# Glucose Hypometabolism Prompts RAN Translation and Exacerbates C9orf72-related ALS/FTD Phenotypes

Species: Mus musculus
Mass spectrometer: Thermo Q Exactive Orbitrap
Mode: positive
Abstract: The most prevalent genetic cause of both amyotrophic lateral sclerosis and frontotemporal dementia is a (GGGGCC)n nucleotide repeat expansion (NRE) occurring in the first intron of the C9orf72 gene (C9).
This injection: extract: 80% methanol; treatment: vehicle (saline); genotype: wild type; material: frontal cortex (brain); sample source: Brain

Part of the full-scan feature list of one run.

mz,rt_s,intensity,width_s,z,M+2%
172.096,169,1.3e5,11,-,-
170.117,169,1.0e5,39,-,-
209.138,169,1.0e5,9,-,-
129.102,169,8.4e4,13,-,-
246.221,169,7.8e4,26,-,-
234.221,169,6.9e4,26,-,-
290.247,169,6.4e4,26,-,-
336.288,169,6.2e4,28,-,-
279.136,169,5.7e4,11,-,-
317.188,169,5.4e4,9,-,-
227.127,169,4.8e4,9,-,-
231.119,169,3.9e4,8,-,-
215.138,169,3.6e4,23,-,-
149.074,169,2.9e4,7,-,-
338.216,169,2.7e4,5,-,-
161.070,169,2.5e4,77,-,-
257.148,169,2.2e4,8,-,-
229.117,169,2.2e4,11,-,-
181.027,170,2.6e5,81,-,-
183.149,170,1.5e5,13,-,-
139.086,170,1.3e5,12,-,-
448.216,170,3.2e4,7,-,-
160.075,170,3.1e4,28,-,-
296.200,170,2.8e4,24,-,-
147.091,170,2.6e4,21,-,-
158.081,170,2.5e4,158,-,-
169.075,171,1.3e5,12,-,-
133.076,171,6.7e4,16,-,-
221.127,171,2.2e4,24,-,-
110.060,173,1.8e5,11,-,-
279.169,173,1.2e5,8,1,-
168.101,173,7.9e4,34,-,-
377.315,173,6.2e4,21,-,-
173.128,173,5.3e4,11,-,-
256.226,173,3.1e4,31,-,-
198.112,173,2.8e4,50,-,-
368.226,173,2.6e4,5,-,-
234.169,173,2.4e4,87,-,-
242.247,173,2.1e4,26,-,-
244.190,174,3.4e5,5,1,13
278.247,174,2.4e5,17,1,-
220.205,174,2.1e5,17,1,-
200.200,174,1.6e5,15,1,-
226.179,174,1.5e5,7,-,-
252.158,174,1.3e5,7,-,-
172.205,174,1.2e5,13,-,-
183.076,174,9.5e4,9,-,-
144.101,174,9.4e4,37,-,-
226.216,174,9.1e4,24,-,-
248.200,174,8.2e4,20,-,-
186.221,174,6.9e4,20,-,-
134.081,174,6.6e4,19,-,-
287.232,174,6.4e4,7,-,-
322.273,174,6.1e4,24,-,-
232.205,174,6.0e4,17,-,-
306.241,174,5.9e4,20,-,-
181.133,174,5.8e4,11,-,-
302.242,174,5.3e4,4,-,-
212.200,174,5.3e4,68,-,-
255.169,174,5.3e4,8,-,-
167.154,174,4.9e4,12,-,-
188.127,174,4.5e4,53,-,-
246.205,174,4.2e4,20,-,-
185.128,174,4.2e4,24,-,-
214.216,174,3.9e4,26,-,-
258.205,174,3.9e4,36,-,-
208.205,174,3.8e4,19,-,-
160.133,174,3.5e4,27,-,-
163.086,174,3.3e4,27,-,-
142.159,174,3.1e4,19,-,-
296.134,174,3.0e4,11,-,-
181.096,174,2.9e4,76,-,-
182.081,174,2.7e4,16,-,-
276.231,174,2.7e4,26,-,-
242.210,174,2.7e4,51,-,-
225.134,174,2.7e4,11,-,-
271.165,174,2.5e4,40,-,-
375.299,174,2.3e4,12,-,-
184.096,174,2.2e4,63,-,-
75.100,174,2.1e4,111,-,-
216.122,174,2.1e4,32,-,-
169.133,175,2.5e5,8,-,-
112.075,175,1.7e5,8,-,-
133.085,175,1.3e5,7,-,-
89.059,175,1.3e5,11,-,-
142.086,175,1.1e5,29,-,-
262.215,175,1.1e5,34,1,23
267.131,175,1.0e5,7,-,-
165.102,175,9.0e4,11,-,-
184.169,175,7.2e4,63,-,-
189.052,175,6.9e4,5,-,-
227.138,175,5.5e4,13,-,-
202.143,175,5.5e4,15,-,-
174.112,175,5.4e4,32,-,-
159.082,175,5.4e4,4,-,-
292.226,175,4.6e4,21,-,-
218.189,175,4.6e4,35,-,-
217.154,175,4.5e4,8,-,-
316.222,175,3.4e4,5,-,-
288.216,175,3.3e4,7,-,-
180.174,175,3.2e4,24,-,-
260.200,175,2.3e4,20,-,-
115.063,175,2.3e4,161,-,-
187.107,175,2.3e4,71,-,-
256.145,175,2.3e4,17,-,-
298.185,175,2.2e4,12,-,-
268.189,175,2.1e4,11,-,-
230.174,177,1.1e5,12,-,-
265.154,177,4.4e4,9,-,-
342.237,177,3.3e4,7,-,-
258.242,177,2.7e4,23,-,-
274.200,177,2.2e4,11,-,-
154.086,178,5.0e4,38,-,-
238.143,178,4.3e4,19,-,-
320.257,178,3.3e4,31,-,-
322.220,178,2.7e4,5,-,-
202.107,178,2.6e4,56,-,-
490.284,178,2.5e4,5,-,-
251.219,179,1.9e5,38,1,-
294.242,179,1.2e5,45,1,-
234.184,179,7.0e4,61,-,-
206.138,179,3.4e4,20,-,-
126.074,179,2.4e4,84,-,-
176.139,179,2.2e4,21,-,-
412.208,179,2.1e4,8,-,-
324.252,181,2.1e4,56,-,-
243.098,184,5.4e4,16,-,-
168.945,184,3.1e4,65,-,-
151.122,188,5.8e4,26,-,-
298.096,189,2.4e5,31,-,-
142.097,189,3.5e4,25,-,-
94.065,189,3.2e4,166,-,-
89.071,193,2.1e4,125,-,-
260.185,194,4.7e4,53,-,-
140.070,194,4.2e4,71,-,-
152.081,194,2.6e4,154,-,-
231.169,197,7.0e4,53,-,-
172.111,197,2.8e4,37,-,-
299.099,198,3.3e4,27,-,-
184.107,198,2.3e4,54,-,-
131.117,199,4.9e4,39,-,-
220.169,200,1.6e5,36,-,-
276.026,200,2.8e4,16,-,-
199.990,202,3.5e4,18,-,-
83.063,202,2.7e4,10,-,-
123.050,203,2.5e5,10,-,-
184.060,203,1.8e5,19,-,-
123.046,203,5.5e4,12,-,-
146.060,203,3.9e4,27,-,-
138.066,203,3.1e4,170,-,-
241.203,203,2.1e4,36,-,-
123.050,204,2.1e5,10,-,-
123.048,204,9.5e4,9,-,-
123.039,204,3.9e4,14,-,-
123.068,204,3.7e4,15,-,-
79.021,204,3.3e4,18,-,-
158.963,204,2.7e4,18,-,-
123.060,205,2.6e5,20,-,-
79.041,205,4.4e4,20,-,-
321.165,205,2.5e4,132,-,-
165.084,207,5.4e4,19,-,-
233.914,207,2.1e4,48,-,-
119.060,208,1.0e5,21,-,-
211.126,208,5.4e4,97,-,-
132.065,208,2.6e4,161,-,-
242.153,208,2.6e4,42,-,-
174.185,208,2.4e4,30,-,-
204.174,209,3.1e4,52,-,-
145.985,209,2.7e4,152,-,-
163.125,210,2.1e4,82,-,-
134.059,212,2.6e4,162,-,-
393.296,213,2.5e4,99,-,-
88.112,213,2.4e4,173,-,-
182.153,213,2.1e4,76,-,-
123.058,214,2.4e5,19,-,-
161.091,214,1.8e5,23,-,-
140.143,214,3.6e4,36,-,-
192.174,216,1.7e5,32,1,-
278.210,216,1.0e5,67,-,-
139.122,216,6.0e4,35,-,-
136.039,216,3.0e4,18,-,-
115.050,216,2.8e4,123,-,-
260.257,216,2.1e4,33,-,-
296.098,217,3.3e5,28,1,-
144.174,217,1.4e5,23,1,-
177.065,217,1.3e5,18,-,-
97.039,217,8.2e4,23,-,-
144.065,217,7.4e4,27,-,-
234.161,217,5.5e4,32,-,-
230.247,217,3.5e4,57,-,-
152.143,217,3.4e4,30,-,-
147.055,217,2.7e4,105,-,-
236.200,218,3.0e5,40,1,-
154.049,218,1.5e5,19,-,-
175.047,218,6.6e4,18,-,-
185.091,218,2.7e4,114,-,-
250.050,218,2.1e4,87,-,-
287.060,218,2.1e4,18,-,-
202.179,219,1.9e5,29,1,-
206.153,219,1.1e5,30,-,-
